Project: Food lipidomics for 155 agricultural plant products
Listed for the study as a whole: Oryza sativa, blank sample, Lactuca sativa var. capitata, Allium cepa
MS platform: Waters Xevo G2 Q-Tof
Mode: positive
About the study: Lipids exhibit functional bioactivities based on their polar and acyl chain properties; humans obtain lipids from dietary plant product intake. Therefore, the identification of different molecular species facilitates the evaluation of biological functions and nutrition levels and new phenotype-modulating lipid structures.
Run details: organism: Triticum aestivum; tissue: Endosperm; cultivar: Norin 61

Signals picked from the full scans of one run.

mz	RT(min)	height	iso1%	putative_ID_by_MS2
866.671	8.08	1.9e3	-
392.285	8.10	2.1e3	29
149.932	8.10	2.0e3	-
768.703	8.12	2.1e3	59
875.704	8.15	1.1e4	69
912.782	8.15	8.7e3	76
891.682	8.15	5.1e3	78
986.843	8.15	2.4e3	58
911.779	8.17	2.8e4	58	C57H103N2O6+
870.656	8.17	6.9e3	-
870.887	8.17	2.2e3	-
870.752	8.22	5.5e5	61	C55H100NO6+
952.814	8.22	3.9e3	-
1026.869	8.22	3.4e3	83
871.906	8.22	2.5e3	-
896.769	8.25	3.2e6	62	TG 54:6, C57H98O6 [M+NH4]+
937.795	8.25	8.4e4	65	C59H105N2O6+
897.654	8.25	4.1e4	-
897.914	8.25	1.7e4	-
924.800	8.25	8.1e3	-
987.639	8.25	5.8e3	-
1012.851	8.25	5.8e3	90
917.709	8.25	3.1e3	-
832.735	8.28	8.0e3	53
917.700	8.28	6.9e3	-
910.785	8.28	6.3e3	-
966.812	8.28	4.5e3	82
858.753	8.31	3.5e4	62	TG 51:4, C54H96O6 [M+NH4]+
901.720	8.31	1.2e4	65
861.761	8.31	1.9e3	-
820.737	8.35	2.0e4	59	TG 48:2, C51H94O6 [M+NH4]+
926.801	8.35	1.8e3	-
884.769	8.37	2.3e4	68
922.781	8.37	1.0e4	86
887.779	8.43	8.2e3	47
808.736	8.43	2.7e3	-
682.647	8.43	2.4e3	-
846.754	8.45	9.7e4	56	TG 50:3, C53H96O6 [M+NH4]+
877.731	8.45	1.3e4	51
913.797	8.48	7.6e4	70	C57H105N2O6+
